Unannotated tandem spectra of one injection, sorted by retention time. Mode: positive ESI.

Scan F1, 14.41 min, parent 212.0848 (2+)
#m/z	I(rel)
70.0659	17
98.0606	10
122.0967	3
125.0712	9
167.1180	5
195.1129	100

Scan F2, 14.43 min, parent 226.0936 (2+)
#m/z	I(rel)
70.0659	28
84.0815	12
98.0602	2
125.0712	18
153.0661	2
154.0735	7
181.1335	3
209.1286	100

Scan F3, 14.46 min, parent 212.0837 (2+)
#m/z	I(rel)
70.0659	15
98.0606	8
122.0967	2
125.0712	8
167.1180	4
195.1130	100

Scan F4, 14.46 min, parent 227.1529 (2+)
#m/z	I(rel)
70.0659	28
71.0692	14
84.0815	9
85.0846	6
125.0711	11
126.0749	11
154.0735	5
155.0773	7
209.1275	3
210.1319	100

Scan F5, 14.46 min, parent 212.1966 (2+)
#m/z	I(rel)
70.0659	18
98.0606	12
122.0967	3
125.0712	10
167.1180	6
195.1130	100

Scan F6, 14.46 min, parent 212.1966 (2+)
#m/z	I(rel)
70.0660	22
98.0606	13
122.0966	4
125.0713	11
167.1182	6
195.1131	100

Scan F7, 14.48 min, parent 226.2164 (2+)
#m/z	I(rel)
70.0659	46
84.0815	13
125.0712	27
153.0660	3
154.0737	10
181.1333	3
209.1286	100

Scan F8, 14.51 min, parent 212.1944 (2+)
#m/z	I(rel)
70.0659	19
98.0606	12
122.0970	3
125.0713	10
167.1180	5
195.1130	100

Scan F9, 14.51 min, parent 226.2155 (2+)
#m/z	I(rel)
70.0659	34
84.0815	11
125.0712	18
154.0738	9
181.1331	3
209.1286	100

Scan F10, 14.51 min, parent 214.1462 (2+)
#m/z	I(rel)
70.0659	13
71.0692	8
98.0605	4
99.0640	4
125.0714	3
126.0751	4
169.1243	3
196.1165	5
197.1185	100
214.1448	31

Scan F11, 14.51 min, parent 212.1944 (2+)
#m/z	I(rel)
70.0659	15
98.0606	9
122.0966	2
125.0712	8
167.1180	4
195.1131	100

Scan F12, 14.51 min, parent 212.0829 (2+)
#m/z	I(rel)
70.0659	18
98.0605	11
122.0966	2
125.0712	10
167.1180	5
195.1130	100

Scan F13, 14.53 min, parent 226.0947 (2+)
#m/z	I(rel)
70.0659	28
84.0814	10
125.0712	17
154.0738	8
181.1331	2
209.1285	100

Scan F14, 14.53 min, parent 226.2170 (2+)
#m/z	I(rel)
67.0548	3
70.0659	58
84.0814	17
98.0605	4
112.0757	3
125.0711	32
153.0663	3
154.0738	14
181.1337	2
209.1284	100

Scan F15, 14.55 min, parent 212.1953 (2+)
#m/z	I(rel)
70.0659	15
98.0606	10
122.0966	2
125.0712	9
167.1182	5
195.1130	100

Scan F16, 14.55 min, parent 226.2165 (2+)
#m/z	I(rel)
70.0659	37
84.0815	11
98.0608	3
112.0758	2
125.0712	21
154.0738	10
209.1286	100

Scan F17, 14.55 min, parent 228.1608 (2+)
#m/z	I(rel)
70.0659	21
71.0692	10
84.0814	5
85.0849	5
125.0713	6
126.0749	6
127.0769	6
156.0789	5
211.1342	80
228.1606	100

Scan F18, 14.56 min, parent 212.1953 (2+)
#m/z	I(rel)
70.0659	18
98.0606	10
122.0968	3
125.0711	9
167.1179	5
195.1130	100

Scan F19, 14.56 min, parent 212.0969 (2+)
#m/z	I(rel)
70.0659	16
98.0606	10
122.0967	2
125.0712	9
167.1180	4
195.1131	100

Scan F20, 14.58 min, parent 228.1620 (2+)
#m/z	I(rel)
70.0659	20
71.0693	10
84.0815	6
85.0848	4
125.0712	5
126.0747	7
127.0770	5
210.1339	4
211.1343	70
228.1608	100

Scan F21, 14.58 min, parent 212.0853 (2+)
#m/z	I(rel)
70.0659	19
98.0606	13
122.0967	3
125.0713	11
167.1180	5
195.1131	100

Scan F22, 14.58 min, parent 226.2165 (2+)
#m/z	I(rel)
67.0552	3
70.0659	41
84.0815	13
98.0603	3
125.0712	25
153.0659	2
154.0738	10
181.1338	3
209.1286	100

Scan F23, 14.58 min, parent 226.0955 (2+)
#m/z	I(rel)
70.0659	36
84.0815	12
98.0603	2
125.0712	21
154.0739	10
181.1331	2
209.1286	100

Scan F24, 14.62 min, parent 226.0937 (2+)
#m/z	I(rel)
67.0550	3
70.0659	63
84.0815	21
98.0606	4
112.0760	3
125.0712	37
153.0661	3
154.0737	15
181.1337	3
209.1286	100

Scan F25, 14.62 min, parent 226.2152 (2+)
#m/z	I(rel)
67.0547	3
70.0660	55
84.0815	19
98.0608	4
112.0760	2
125.0713	30
153.0661	3
154.0738	14
181.1338	2
209.1287	100

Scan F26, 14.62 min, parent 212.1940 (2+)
#m/z	I(rel)
70.0659	22
98.0606	13
122.0968	3
125.0712	12
167.1179	6
195.1131	100

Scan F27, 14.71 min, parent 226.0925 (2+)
#m/z	I(rel)
70.0659	39
84.0815	13
98.0607	3
125.0712	22
153.0669	2
154.0738	10
181.1330	2
209.1286	100

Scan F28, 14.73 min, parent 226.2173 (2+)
#m/z	I(rel)
67.0548	2
70.0659	49
84.0814	17
98.0602	3
112.0761	3
125.0712	29
153.0662	2
154.0736	12
181.1337	2
209.1286	100

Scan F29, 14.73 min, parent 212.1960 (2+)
#m/z	I(rel)
70.0660	19
98.0606	11
122.0970	2
125.0713	10
167.1182	5
195.1131	100

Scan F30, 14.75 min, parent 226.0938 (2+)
#m/z	I(rel)
70.0659	40
84.0814	13
98.0604	3
112.0758	2
125.0712	22
154.0737	10
181.1337	3
209.1286	100

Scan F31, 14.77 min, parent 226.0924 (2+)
#m/z	I(rel)
70.0659	27
84.0814	10
125.0712	16
154.0739	8
209.1286	100

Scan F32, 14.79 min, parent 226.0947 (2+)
#m/z	I(rel)
67.0548	2
70.0659	49
84.0815	19
98.0605	4
112.0758	2
125.0712	27
153.0666	3
154.0738	15
181.1333	3
209.1286	100

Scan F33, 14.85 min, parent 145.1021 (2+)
#m/z	I(rel)
57.0344	2
60.0452	5
69.0707	14
72.0452	12
72.0816	16
86.0610	3
86.0971	90
128.1073	100

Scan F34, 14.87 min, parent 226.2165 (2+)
#m/z	I(rel)
70.0659	32
84.0815	12
125.0712	20
153.0659	2
154.0739	9
209.1286	100

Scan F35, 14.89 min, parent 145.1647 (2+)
#m/z	I(rel)
60.0453	4
69.0707	13
72.0452	11
72.0816	8
86.0971	100
128.1073	86

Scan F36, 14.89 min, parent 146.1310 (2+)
#m/z	I(rel)
60.0454	4
69.0708	7
70.0741	11
72.0451	10
73.0484	6
73.0849	6
86.0971	40
87.1004	82
128.1072	6
129.1107	100

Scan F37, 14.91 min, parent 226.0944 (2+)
#m/z	I(rel)
67.0548	2
70.0659	45
84.0815	14
98.0607	3
125.0712	25
153.0663	2
154.0738	11
181.1336	2
209.1286	100

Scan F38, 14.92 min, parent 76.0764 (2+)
#m/z	I(rel)
58.0660	100
76.0764	11

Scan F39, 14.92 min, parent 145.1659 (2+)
#m/z	I(rel)
60.0453	5
69.0707	12
72.0452	13
72.0816	6
86.0971	100
103.1235	3
128.1073	92

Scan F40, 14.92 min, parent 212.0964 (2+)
#m/z	I(rel)
70.0659	15
98.0606	9
122.0966	2
125.0712	9
167.1178	4
195.1131	100
212.0951	3

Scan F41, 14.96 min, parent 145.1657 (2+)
#m/z	I(rel)
60.0453	6
69.0707	13
72.0453	15
72.0816	4
86.0971	100
128.1072	81

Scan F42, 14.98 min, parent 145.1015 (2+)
#m/z	I(rel)
60.0453	6
69.0707	12
72.0453	14
72.0817	4
86.0971	100
128.1072	70

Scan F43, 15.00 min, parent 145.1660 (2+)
#m/z	I(rel)
60.0453	5
69.0707	14
72.0452	15
72.0815	4
86.0971	100
128.1073	73

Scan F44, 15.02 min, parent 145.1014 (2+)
#m/z	I(rel)
60.0452	6
69.0707	13
72.0452	14
72.0816	3
86.0971	100
103.1233	2
128.1072	78

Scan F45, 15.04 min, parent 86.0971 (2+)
#m/z	I(rel)
61.4814	1
66.3578	1
69.0707	11
69.1308	1
72.0013	1
75.1472	1
78.4009	1
78.4392	1
86.0971	100
96.2221	1

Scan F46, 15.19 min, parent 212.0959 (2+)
#m/z	I(rel)
70.0659	19
98.0606	12
122.0966	3
125.0712	11
167.1178	6
195.1130	100
212.0954	10

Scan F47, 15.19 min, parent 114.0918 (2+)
#m/z	I(rel)
55.0554	2
69.0708	5
72.0815	4
77.9358	1
79.0551	5
86.3517	1
96.0816	4
97.0654	1
107.8687	1
114.0918	100

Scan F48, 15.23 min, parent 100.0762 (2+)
#m/z	I(rel)
55.0550	3
56.0504	1
58.0660	3
72.0449	8
72.3084	1
78.7301	1
78.7647	1
83.0863	3
86.1420	1
100.0762	100

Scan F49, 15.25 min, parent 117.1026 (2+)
#m/z	I(rel)
58.0661	4
72.0453	6
100.0762	100
117.1027	3

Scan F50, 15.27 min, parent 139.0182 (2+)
#m/z	I(rel)
56.9656	100
77.5769	32
77.5818	36
77.6013	28
77.6174	33
77.9351	28
84.8163	34
97.6834	31
102.6291	30
107.8695	37

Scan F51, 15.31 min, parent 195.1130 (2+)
#m/z	I(rel)
70.0659	16
98.0606	8
122.0968	2
125.0711	7
154.0739	1
167.1179	6
195.1130	100

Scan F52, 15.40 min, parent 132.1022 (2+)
#m/z	I(rel)
60.0454	3
72.0452	5
72.0816	24
73.0488	4
73.0849	39
86.0972	11
114.0918	10
115.0952	100
132.1029	13

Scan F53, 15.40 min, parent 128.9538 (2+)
#m/z	I(rel)
54.1233	3
62.9826	18
77.9381	4
78.0876	3
78.2711	3
81.8692	3
86.3567	4
94.4572	3
107.8749	3
128.9537	100

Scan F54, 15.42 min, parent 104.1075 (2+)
#m/z	I(rel)
58.0660	3
59.0737	1
60.0817	23
104.1075	100

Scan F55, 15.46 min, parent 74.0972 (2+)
#m/z	I(rel)
56.0503	2
68.9178	1
68.9235	1
71.8191	1
74.0972	100
78.2004	1
81.7154	1
81.7425	1
85.4735	1
89.5250	1

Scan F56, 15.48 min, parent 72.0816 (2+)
#m/z	I(rel)
55.0551	2
69.2699	1
72.0816	100
78.5877	1
78.5935	1

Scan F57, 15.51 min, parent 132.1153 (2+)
#m/z	I(rel)
60.0452	2
72.0451	6
72.0816	25
73.0485	6
73.0849	43
86.0971	4
114.0916	10
115.0952	100

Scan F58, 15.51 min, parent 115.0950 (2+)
#m/z	I(rel)
56.0584	3
60.0451	3
70.0659	6
72.0451	8
72.0817	7
73.0487	3
73.0850	13
77.7423	2
77.7483	2
115.0952	100

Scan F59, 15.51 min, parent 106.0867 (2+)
#m/z	I(rel)
60.0452	8
70.0658	91
71.0499	100
81.6749	6
85.4686	5
88.0764	48
96.2228	6
106.0865	58
107.8755	6
114.6204	6

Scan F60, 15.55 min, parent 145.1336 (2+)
#m/z	I(rel)
60.0452	5
69.0707	12
72.0452	14
72.0817	7
86.0607	5
86.0971	100
128.1072	89
145.1336	86

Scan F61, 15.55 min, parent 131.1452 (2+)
#m/z	I(rel)
55.0552	2
60.0454	3
72.0452	12
72.0816	59
114.0917	100

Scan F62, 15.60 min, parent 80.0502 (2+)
#m/z	I(rel)
53.0395	2
80.0502	100

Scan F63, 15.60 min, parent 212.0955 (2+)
#m/z	I(rel)
70.0659	20
98.0606	12
122.0967	3
125.0711	12
167.1179	6
195.1130	100
212.0953	26

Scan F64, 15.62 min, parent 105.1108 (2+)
#m/z	I(rel)
58.0658	1
59.0693	2
60.0816	9
61.0850	13
69.2594	1
75.2094	1
75.2486	1
78.5552	1
78.5718	1
105.1109	100

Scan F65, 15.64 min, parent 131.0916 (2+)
#m/z	I(rel)
60.0452	3
72.0452	9
72.0816	53
114.0917	100

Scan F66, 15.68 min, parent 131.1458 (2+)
#m/z	I(rel)
60.0453	2
72.0452	11
72.0816	49
114.0917	100

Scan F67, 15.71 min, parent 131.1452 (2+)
#m/z	I(rel)
60.0453	3
72.0451	10
72.0816	57
114.0917	100

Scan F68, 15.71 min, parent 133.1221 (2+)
#m/z	I(rel)
72.0816	45
73.0484	4
73.0850	19
74.0494	11
74.0882	17
81.2400	4
108.1532	3
115.0955	11
116.0973	100
133.1239	25

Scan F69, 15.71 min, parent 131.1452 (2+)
#m/z	I(rel)
60.0452	3
72.0452	9
72.0816	58
114.0918	100

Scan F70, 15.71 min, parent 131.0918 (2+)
#m/z	I(rel)
60.0453	3
72.0452	10
72.0816	57
114.0918	100

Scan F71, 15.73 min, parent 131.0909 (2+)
#m/z	I(rel)
60.0453	2
72.0452	10
72.0816	50
114.0917	100

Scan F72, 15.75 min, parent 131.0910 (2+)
#m/z	I(rel)
55.0553	2
60.0453	4
72.0452	10
72.0816	60
114.0917	100

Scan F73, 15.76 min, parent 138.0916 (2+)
#m/z	I(rel)
72.1121	4
72.1556	4
75.2567	5
78.5527	4
86.3517	4
91.0548	11
93.0706	10
103.0548	11
121.0651	100
138.0918	12

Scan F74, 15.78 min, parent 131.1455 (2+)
#m/z	I(rel)
60.0454	3
72.0451	11
72.0815	57
114.0917	100

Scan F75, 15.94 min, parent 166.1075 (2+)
#m/z	I(rel)
56.0504	10
67.0551	28
71.0499	14
85.0655	12
95.0497	15
113.0601	18
120.0814	8
131.0707	10
148.0970	43
166.1076	100

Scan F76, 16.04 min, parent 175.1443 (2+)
#m/z	I(rel)
56.0503	4
67.0550	6
84.0815	100
85.0654	3
114.0916	2
130.0865	70
130.1229	13
175.1442	95

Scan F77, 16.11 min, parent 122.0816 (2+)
#m/z	I(rel)
58.0660	7
68.0504	21
69.0345	21
78.7120	4
81.0453	30
86.0607	44
87.0450	7
104.0711	74
105.0703	13
122.0815	100

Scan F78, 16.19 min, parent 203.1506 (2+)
#m/z	I(rel)
70.0659	61
71.0611	25
88.0876	12
115.0868	9
116.0709	28
129.1386	7
133.0973	16
158.1289	9
172.1082	32
203.1505	100

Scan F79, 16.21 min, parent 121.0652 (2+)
#m/z	I(rel)
53.0395	5
75.3653	2
77.0393	5
78.6735	2
91.0548	27
93.0705	32
95.0497	19
103.0547	39
105.0452	11
121.0651	100

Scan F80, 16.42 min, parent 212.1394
#m/z	I(rel)
58.0660	3
70.0659	8
72.0815	6
90.0920	6
98.0606	7
123.0113	9
125.0712	7
167.1180	10
195.1130	100
212.1391	40

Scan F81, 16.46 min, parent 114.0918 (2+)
#m/z	I(rel)
55.0551	5
60.0453	3
69.0707	4
72.0453	4
72.0817	8
78.5409	1
79.0550	5
83.0860	2
96.0813	4
114.0918	100

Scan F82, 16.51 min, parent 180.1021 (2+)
#m/z	I(rel)
56.9657	10
89.0602	2
91.0548	9
97.9917	2
115.0544	13
117.0702	30
122.0681	2
145.0650	16
163.0755	42
180.1021	100

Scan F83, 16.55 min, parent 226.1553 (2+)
#m/z	I(rel)
70.0659	27
77.9433	1
84.0815	10
125.0713	16
154.0742	6
181.1344	2
209.1287	73
226.1552	100

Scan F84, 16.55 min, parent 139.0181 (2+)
#m/z	I(rel)
56.9657	26
74.9151	7
77.9442	7
78.2071	7
86.3634	6
93.7141	6
104.0582	7
107.8765	6
122.0684	100
154.1917	6

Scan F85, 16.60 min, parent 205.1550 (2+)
#m/z	I(rel)
56.0504	3
76.0765	2
78.5425	2
82.0743	2
84.0815	89
130.0865	65
142.1232	2
160.1331	5
187.1440	3
205.1550	100

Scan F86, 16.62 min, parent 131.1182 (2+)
#m/z	I(rel)
55.0552	2
60.0453	3
72.0452	10
72.0816	61
114.0917	100
131.1181	20

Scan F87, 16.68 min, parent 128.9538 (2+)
#m/z	I(rel)
62.9825	18
74.6628	2
77.9075	2
77.9389	2
77.9438	3
81.3855	2
84.0815	3
85.1489	2
111.0925	2
128.9537	100

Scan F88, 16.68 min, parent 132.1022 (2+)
#m/z	I(rel)
72.0815	10
73.0851	23
78.2345	9
85.4626	8
86.0971	100
86.3636	10
96.0815	14
114.0916	49
115.0951	50
132.1022	87

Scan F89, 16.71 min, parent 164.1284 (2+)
#m/z	I(rel)
58.0660	12
74.9429	1
78.2360	1
88.0762	5
100.0247	4
102.0919	9
107.8774	1
118.0350	1
120.1021	8
164.1283	100

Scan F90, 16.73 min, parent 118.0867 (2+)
#m/z	I(rel)
55.0551	17
58.9348	6
71.0499	25
72.0816	79
74.4795	6
77.8364	8
82.0658	29
84.9748	6
100.0763	45
118.0865	100

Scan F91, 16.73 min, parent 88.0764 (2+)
#m/z	I(rel)
70.0659	92
74.6794	2
77.9392	2
81.7364	2
86.3576	2
88.0764	100

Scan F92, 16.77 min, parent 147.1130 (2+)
#m/z	I(rel)
75.3862	7
78.5054	7
78.5280	7
78.6750	7
84.0814	100
85.9925	6
86.3648	7
129.1020	8
130.0863	59
147.1129	19

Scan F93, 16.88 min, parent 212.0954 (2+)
#m/z	I(rel)
58.0660	5
70.0659	7
72.0815	4
88.0765	2
90.0920	3
98.0604	4
123.0113	3
125.0710	4
195.1129	34
212.0952	100

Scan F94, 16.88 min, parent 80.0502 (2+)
#m/z	I(rel)
53.0395	1
80.0502	100

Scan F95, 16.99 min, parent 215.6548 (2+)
#m/z	I(rel)
58.0660	6
60.0817	3
84.0451	2
84.0814	7
130.0864	1
163.6074	1
177.6052	2
189.1597	1
215.6550	100
260.1611	3

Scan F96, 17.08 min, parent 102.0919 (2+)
#m/z	I(rel)
56.0504	17
77.9398	2
77.9545	2
77.9612	2
81.6103	2
84.0815	100
85.1847	2
86.3627	2
102.0919	89
107.8774	2

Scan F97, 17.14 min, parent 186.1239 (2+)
#m/z	I(rel)
72.2265	2
82.1780	2
84.0815	11
85.0404	37
85.9874	2
113.0350	17
114.0428	2
141.1026	7
169.0972	100
186.1241	81

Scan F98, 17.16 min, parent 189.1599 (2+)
#m/z	I(rel)
56.0505	3
60.0816	34
67.0550	5
69.2617	2
70.6978	2
78.7127	2
84.0814	83
86.3651	2
130.0865	74
189.1599	100

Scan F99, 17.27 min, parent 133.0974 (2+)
#m/z	I(rel)
70.0659	100
75.2890	4
75.3034	4
78.5326	3
78.5965	8
82.1267	4
107.8792	3
115.0876	5
116.0710	44
128.3134	3

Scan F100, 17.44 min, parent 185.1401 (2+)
#m/z	I(rel)
72.0816	100
85.1302	2
85.2706	2
86.3631	2
97.0764	3
107.8766	3
114.0668	17
133.0170	3
168.1134	73
185.1399	56

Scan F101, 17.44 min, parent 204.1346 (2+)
#m/z	I(rel)
70.0659	100
71.9105	2
78.1314	2
85.3910	2
112.0873	54
204.1340	8

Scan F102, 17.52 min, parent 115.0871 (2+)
#m/z	I(rel)
70.0660	100
97.0766	8
115.0870	29

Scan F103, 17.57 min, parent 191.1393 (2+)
#m/z	I(rel)
67.0552	3
72.1625	3
78.5722	3
84.0815	100
86.3565	3
128.1073	7
130.0865	75
146.1176	3
154.8366	3
191.1391	69

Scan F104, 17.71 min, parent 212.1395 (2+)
#m/z	I(rel)
58.0660	22
70.0660	21
72.0816	15
90.0919	16
98.0604	9
123.0111	18
125.0711	10
167.1181	6
195.1131	100
212.1398	23

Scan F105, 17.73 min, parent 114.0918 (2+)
#m/z	I(rel)
68.0502	2
69.0707	5
72.0816	1
78.4429	1
79.0550	6
86.3484	1
96.0814	4
96.2091	1
97.0651	1
114.0918	100

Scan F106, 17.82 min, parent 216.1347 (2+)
#m/z	I(rel)
54.1208	3
72.0270	3
78.4273	3
84.0814	16
85.0402	18
143.0455	4
171.1131	3
181.0970	3
199.1079	100
216.1348	87

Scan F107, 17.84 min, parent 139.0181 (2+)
#m/z	I(rel)
56.9658	66
75.0471	20
75.1013	17
75.1136	18
75.1993	17
78.3643	21
78.3843	16
85.6494	18
86.3488	20
122.0682	100

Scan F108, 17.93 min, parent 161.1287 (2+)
#m/z	I(rel)
70.0659	100
72.0815	10
84.0815	11
130.0865	88
144.1018	14
161.1288	14

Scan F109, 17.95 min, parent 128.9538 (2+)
#m/z	I(rel)
62.9826	23
70.9201	1
77.3288	2
83.4416	2
88.2165	1
88.5417	2
115.2034	1
121.7747	2
128.9537	100
132.8144	2

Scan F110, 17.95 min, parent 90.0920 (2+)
#m/z	I(rel)
55.0551	100
71.4395	5
72.0815	49
73.0656	56
74.4234	5
77.7137	6
90.0918	48
93.3903	5
96.2150	6
107.8658	6

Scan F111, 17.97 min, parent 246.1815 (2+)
#m/z	I(rel)
72.0815	68
84.0452	4
96.2142	3
101.0236	4
107.8649	3
112.0395	4
158.0812	41
175.1079	24
229.1549	47
246.1814	100

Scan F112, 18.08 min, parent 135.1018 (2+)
#m/z	I(rel)
73.0658	100
77.7762	21
77.9414	23
78.3492	32
81.8207	27
81.8461	22
86.3597	22
89.6658	26
96.2195	26
154.7385	22

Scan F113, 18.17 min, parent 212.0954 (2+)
#m/z	I(rel)
58.0660	6
70.0658	3
72.0817	5
88.0763	2
90.0919	3
98.0606	2
123.0112	3
125.0712	2
195.1130	17
212.0953	100

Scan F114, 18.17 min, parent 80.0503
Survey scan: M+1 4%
#m/z	I(rel)
53.0395	1
80.0502	100

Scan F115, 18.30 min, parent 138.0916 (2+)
#m/z	I(rel)
74.4501	6
77.9428	8
81.2115	6
84.9458	9
84.9743	7
88.9440	7
91.0548	8
103.0547	9
121.0651	100
121.7887	6

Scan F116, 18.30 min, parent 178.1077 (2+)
#m/z	I(rel)
79.0549	12
81.0339	6
95.0497	3
124.0759	5
125.0600	11
142.0863	7
143.0703	8
150.0914	5
160.0967	13
178.1075	100

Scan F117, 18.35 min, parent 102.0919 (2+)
#m/z	I(rel)
82.0658	3
84.0815	100
102.0919	82

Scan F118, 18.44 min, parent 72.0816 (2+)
#m/z	I(rel)
55.0551	1
58.9357	1
66.2168	1
68.9023	1
72.0816	100

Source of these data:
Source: Homo sapiens
Mass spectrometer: Thermo Q Exactive HF hybrid Orbitrap
Preparation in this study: Stool polar metabolite extraction at 10 mg/mL; HILIC (SeQuant ZIC-pHILIC) LC-MS/MS on Thermo Q Exactive HF with data-dependent acquisition.
This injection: time: infancy; material: feces; clinical group: not peanut allergic (tolerant); allergic infant: Tolerant infant; chromatography: HILIC; SeQuant ZIC-pHILIC (150 x 2.1 mm,5um)
Data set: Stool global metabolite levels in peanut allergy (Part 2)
